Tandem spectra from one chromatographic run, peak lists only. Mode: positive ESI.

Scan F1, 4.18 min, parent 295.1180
{(277.121, 100)  (133.037, 86)  (151.050, 20)  (97.045, 15)  (127.049, 14)  (144.976, 12)  (229.062, 6)  (259.122, 4)  (109.082, 3)  (247.096, 3)  (123.132, 3)  (235.250, 2)}

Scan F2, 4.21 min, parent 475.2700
{(416.225, 100)  (415.250, 61)  (457.307, 22)  (398.289, 9)  (439.321, 8)  (119.161, 7)  (458.358, 6)  (417.201, 6)  (429.406, 5)  (214.016, 4)  (333.280, 4)  (265.094, 3)  (295.208, 3)  (255.320, 3)  (281.190, 3)  (399.197, 3)  (193.189, 2)  (419.204, 2)  (440.331, 2)  (126.964, 2)  (271.118, 2)  (397.320, 2)}

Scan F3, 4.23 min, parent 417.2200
{(119.108, 100)  (120.082, 69)  (297.122, 20)  (121.059, 18)  (296.119, 13)  (127.044, 7)  (279.091, 6)  (295.108, 5)  (133.085, 4)  (91.044, 4)  (128.025, 3)  (278.146, 3)  (134.092, 3)  (399.324, 3)  (280.113, 2)  (277.170, 2)  (281.199, 2)  (129.071, 2)}

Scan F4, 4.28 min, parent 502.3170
{(415.183, 100)  (485.343, 15)  (467.235, 5)  (397.333, 4)  (119.149, 4)  (484.358, 3)  (329.224, 3)  (295.059, 2)  (493.871, 2)}

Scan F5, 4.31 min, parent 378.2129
{(361.165, 100)  (360.108, 83)  (157.039, 73)  (99.060, 70)  (115.044, 56)  (113.107, 44)  (248.178, 33)  (101.066, 33)  (141.141, 26)  (343.192, 25)  (85.121, 19)  (311.228, 19)  (142.154, 18)  (111.067, 17)  (191.150, 16)  (318.996, 16)  (231.167, 13)  (109.124, 13)  (139.178, 13)  (181.149, 11)  (332.374, 11)  (91.119, 10)}

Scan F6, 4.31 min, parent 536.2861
{(122.057, 100)  (519.254, 16)  (415.291, 14)  (518.445, 7)  (476.273, 5)  (501.246, 5)  (503.143, 4)  (123.056, 3)  (406.206, 3)  (281.074, 3)  (157.063, 2)  (528.005, 2)}

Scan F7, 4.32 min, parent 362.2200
{(345.256, 100)  (113.095, 21)  (344.273, 20)  (99.050, 19)  (123.132, 13)  (115.114, 12)  (157.122, 12)  (101.134, 11)  (327.290, 10)  (232.161, 8)  (295.170, 6)  (215.209, 6)  (303.243, 6)  (287.205, 5)  (326.398, 4)  (302.128, 4)  (125.161, 4)  (343.288, 4)  (311.180, 4)  (285.311, 4)  (317.278, 4)  (181.140, 4)}

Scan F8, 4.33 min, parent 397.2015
{(119.036, 100)  (379.125, 16)  (263.080, 11)  (267.068, 4)  (277.115, 4)  (337.192, 3)  (309.167, 3)  (351.221, 2)  (91.081, 2)  (199.139, 2)  (323.170, 2)  (361.334, 2)}

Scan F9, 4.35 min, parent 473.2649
{(455.438, 100)  (385.290, 91)  (428.728, 57)  (417.387, 52)  (427.215, 47)  (178.060, 41)  (269.093, 36)  (456.397, 34)  (299.225, 30)  (331.387, 26)  (423.454, 24)  (207.122, 21)  (302.063, 20)  (176.124, 19)  (297.066, 19)  (430.118, 19)  (236.940, 19)  (375.128, 18)  (339.260, 18)  (255.255, 16)  (372.366, 14)  (398.283, 13)}

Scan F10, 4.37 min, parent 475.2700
{(457.334, 100)  (458.224, 62)  (415.326, 45)  (440.170, 31)  (416.329, 23)  (417.357, 20)  (419.401, 18)  (387.309, 14)  (456.454, 12)  (345.313, 12)  (357.270, 11)  (422.101, 11)  (401.266, 10)  (123.125, 9)  (237.259, 9)  (430.515, 9)  (418.723, 9)  (431.387, 8)  (439.355, 8)  (377.180, 7)  (329.260, 7)  (398.282, 7)}

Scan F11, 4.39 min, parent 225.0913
{(197.082, 100)  (165.078, 27)  (207.083, 8)  (197.785, 3)  (179.191, 3)}

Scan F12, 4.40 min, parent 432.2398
{(415.281, 100)  (397.356, 13)  (396.438, 10)  (413.679, 7)  (113.064, 6)  (99.087, 6)  (302.232, 6)  (381.255, 5)  (123.140, 5)  (157.202, 4)  (355.278, 4)  (111.137, 4)  (387.232, 4)  (169.130, 4)  (227.122, 3)  (369.302, 3)  (171.158, 3)  (372.262, 3)  (97.064, 2)  (153.122, 2)  (125.082, 2)  (285.180, 2)}

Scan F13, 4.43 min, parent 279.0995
{(279.101, 100)  (137.097, 3)  (261.148, 3)  (261.224, 3)  (261.187, 2)  (95.085, 2)  (129.055, 2)  (221.116, 2)  (233.155, 2)  (121.102, 2)  (111.044, 2)  (109.064, 2)  (123.117, 1)  (219.099, 1)  (191.104, 1)  (135.118, 1)  (109.101, 1)  (219.172, 1)  (149.134, 1)  (201.165, 1)  (93.925, 1)}

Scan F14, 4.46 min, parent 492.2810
{(492.275, 100)  (474.326, 90)  (475.219, 67)  (362.298, 37)  (457.322, 27)  (123.096, 24)  (432.175, 22)  (113.076, 17)  (473.214, 17)  (157.044, 16)  (111.099, 16)  (415.143, 15)  (456.693, 11)  (319.340, 11)  (429.292, 9)  (215.238, 8)  (417.337, 8)  (115.015, 8)  (169.110, 7)  (446.480, 7)  (418.279, 7)  (155.078, 7)}

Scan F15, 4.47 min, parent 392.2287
{(375.172, 100)  (374.304, 67)  (357.223, 44)  (157.063, 30)  (99.059, 29)  (113.151, 23)  (115.038, 19)  (329.145, 18)  (97.030, 18)  (141.071, 13)  (332.233, 12)  (171.174, 10)  (341.202, 10)  (356.357, 10)  (262.230, 9)  (123.104, 9)  (127.053, 8)  (167.121, 8)  (139.147, 7)  (384.180, 7)  (149.126, 7)  (125.095, 6)}

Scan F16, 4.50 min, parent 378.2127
{(360.329, 100)  (99.117, 81)  (361.230, 81)  (115.134, 54)  (97.025, 51)  (113.131, 42)  (157.085, 42)  (123.152, 41)  (111.119, 39)  (318.204, 38)  (101.050, 37)  (248.219, 35)  (155.133, 31)  (141.084, 28)  (343.245, 22)  (137.142, 21)  (231.216, 17)  (95.055, 16)  (139.141, 16)  (125.115, 15)  (142.104, 13)  (159.078, 12)}

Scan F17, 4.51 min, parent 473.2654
{(455.379, 100)  (456.342, 83)  (437.383, 28)  (427.303, 27)  (454.528, 26)  (343.201, 25)  (467.370, 24)  (415.214, 22)  (255.046, 15)  (341.148, 15)  (417.308, 13)  (353.238, 12)  (413.260, 12)  (410.403, 12)  (373.331, 11)  (438.373, 11)  (175.216, 9)  (167.095, 9)  (177.207, 9)  (253.226, 9)  (399.258, 9)  (227.130, 8)}

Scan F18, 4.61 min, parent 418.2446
{(401.303, 100)  (402.282, 38)  (361.195, 14)  (383.345, 13)  (373.366, 13)  (359.307, 12)  (377.334, 9)  (384.138, 9)  (123.153, 8)  (410.812, 7)  (289.169, 7)  (331.332, 7)  (363.251, 6)  (245.193, 6)  (305.244, 6)  (355.410, 5)  (301.189, 5)  (319.137, 5)  (275.135, 5)  (345.340, 5)  (375.363, 5)  (261.219, 4)}

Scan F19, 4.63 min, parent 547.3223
{(529.426, 100)  (538.354, 63)  (530.372, 55)  (417.162, 32)  (512.389, 31)  (539.072, 31)  (487.382, 27)  (528.733, 21)  (459.427, 14)  (475.292, 14)  (489.333, 13)  (511.335, 12)  (503.454, 11)  (485.427, 11)  (123.134, 9)  (473.435, 9)  (501.504, 9)  (471.338, 9)  (470.358, 9)  (361.289, 8)  (353.247, 8)  (449.143, 7)}

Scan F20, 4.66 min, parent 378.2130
{(378.216, 100)  (360.364, 65)  (361.277, 53)  (99.092, 42)  (113.098, 30)  (123.095, 29)  (248.184, 24)  (157.007, 22)  (111.051, 17)  (141.110, 14)  (101.059, 13)  (95.103, 9)  (311.253, 8)  (142.139, 8)  (159.128, 8)  (343.235, 7)  (171.127, 7)  (318.147, 7)  (290.316, 6)  (137.176, 6)  (203.177, 6)  (169.190, 6)}

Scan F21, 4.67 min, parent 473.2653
{(455.255, 100)  (456.216, 66)  (437.186, 31)  (427.256, 21)  (438.327, 21)  (415.259, 20)  (385.200, 19)  (343.202, 18)  (417.233, 14)  (409.305, 14)  (283.180, 13)  (413.254, 12)  (267.150, 11)  (341.219, 11)  (397.217, 11)  (353.008, 10)  (299.119, 10)  (255.224, 10)  (285.119, 9)  (368.991, 9)  (253.126, 8)  (464.756, 8)}

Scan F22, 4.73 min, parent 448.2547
{(431.239, 100)  (318.211, 45)  (430.359, 42)  (413.247, 33)  (169.063, 28)  (429.379, 17)  (99.036, 16)  (115.108, 16)  (371.195, 14)  (123.136, 13)  (113.069, 12)  (109.116, 12)  (203.959, 11)  (141.116, 11)  (157.095, 11)  (125.116, 10)  (111.121, 10)  (412.350, 9)  (397.302, 9)  (385.265, 8)  (187.197, 8)  (388.383, 8)}

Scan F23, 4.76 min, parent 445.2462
{(427.326, 100)  (313.161, 63)  (123.042, 62)  (252.023, 53)  (409.323, 53)  (341.022, 50)  (319.389, 50)  (181.083, 47)  (159.207, 36)  (95.086, 35)  (118.111, 35)  (140.011, 34)}

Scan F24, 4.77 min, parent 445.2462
{(427.313, 100)  (428.359, 42)  (429.125, 28)  (436.909, 26)  (409.360, 20)  (385.232, 17)  (399.375, 15)  (410.310, 9)  (357.115, 8)  (313.238, 8)  (417.417, 7)  (387.185, 7)  (401.293, 6)  (436.286, 6)  (255.205, 6)  (347.113, 6)  (239.253, 6)  (391.325, 6)  (389.226, 5)  (315.270, 5)  (382.376, 5)  (331.301, 5)}

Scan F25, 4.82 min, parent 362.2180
{(345.155, 100)  (362.223, 55)  (344.326, 23)  (99.038, 20)  (157.125, 15)  (113.013, 13)  (327.331, 11)  (111.138, 10)  (115.144, 10)  (101.058, 9)  (123.145, 9)  (232.168, 9)  (303.145, 5)  (285.192, 5)  (171.094, 5)  (299.220, 5)  (243.224, 4)  (153.067, 4)  (125.059, 4)  (295.227, 3)  (95.055, 3)  (266.127, 3)}

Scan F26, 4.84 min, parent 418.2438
{(401.256, 100)  (402.319, 33)  (359.248, 19)  (373.402, 12)  (383.230, 11)  (361.270, 10)  (331.258, 9)  (384.236, 9)  (123.136, 7)  (305.194, 6)  (363.268, 6)  (347.293, 6)  (289.199, 5)  (303.211, 5)  (342.192, 5)  (275.200, 5)  (157.112, 4)  (360.180, 4)  (319.252, 4)  (375.272, 4)  (191.226, 4)  (357.240, 4)}

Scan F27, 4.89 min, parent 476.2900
{(459.282, 100)  (441.318, 21)  (458.406, 19)  (346.237, 16)  (123.042, 10)  (457.273, 9)  (113.029, 8)  (399.193, 7)  (157.068, 7)  (111.148, 6)  (420.295, 5)  (416.337, 5)  (440.480, 5)  (99.115, 4)  (215.129, 4)  (425.238, 4)  (181.063, 4)  (197.112, 4)  (101.032, 4)  (412.954, 4)  (401.249, 4)  (409.272, 3)}

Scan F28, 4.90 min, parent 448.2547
{(431.227, 100)  (430.417, 51)  (318.275, 42)  (169.066, 32)  (413.362, 25)  (429.439, 22)  (123.080, 19)  (115.052, 19)  (157.121, 18)  (141.081, 16)  (99.137, 16)  (392.154, 15)  (109.066, 13)  (402.951, 13)  (391.032, 13)  (204.157, 12)  (371.279, 12)  (111.088, 12)  (113.086, 11)  (354.315, 10)  (412.437, 9)  (165.073, 9)}

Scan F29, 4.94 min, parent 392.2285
{(392.225, 100)  (375.212, 65)  (374.214, 53)  (357.147, 25)  (157.022, 23)  (99.032, 17)  (113.053, 15)  (333.245, 13)  (97.115, 13)  (123.121, 11)  (262.253, 10)  (356.325, 8)  (329.340, 8)  (341.069, 8)  (131.057, 7)  (111.141, 7)  (280.205, 7)  (171.136, 6)  (127.092, 6)  (348.321, 6)  (115.046, 6)  (137.170, 5)}

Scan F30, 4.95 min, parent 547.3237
{(529.271, 100)  (530.380, 73)  (487.286, 35)  (417.304, 31)  (512.322, 26)  (489.438, 22)  (538.687, 16)  (459.275, 12)  (415.194, 10)  (447.304, 10)  (343.195, 10)  (511.446, 9)  (502.597, 9)  (470.376, 9)  (374.345, 8)  (485.414, 7)  (515.392, 7)  (285.149, 6)  (449.189, 6)  (275.212, 6)  (513.499, 6)  (387.354, 6)}

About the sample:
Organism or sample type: Homo sapiens
MS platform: LTQ Velos ETD
Study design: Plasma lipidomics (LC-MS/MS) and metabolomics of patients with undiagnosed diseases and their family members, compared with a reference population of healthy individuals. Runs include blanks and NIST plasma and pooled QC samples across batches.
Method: LC-MS/MS lipidomics, positive mode
Material: blood plasma
Clinical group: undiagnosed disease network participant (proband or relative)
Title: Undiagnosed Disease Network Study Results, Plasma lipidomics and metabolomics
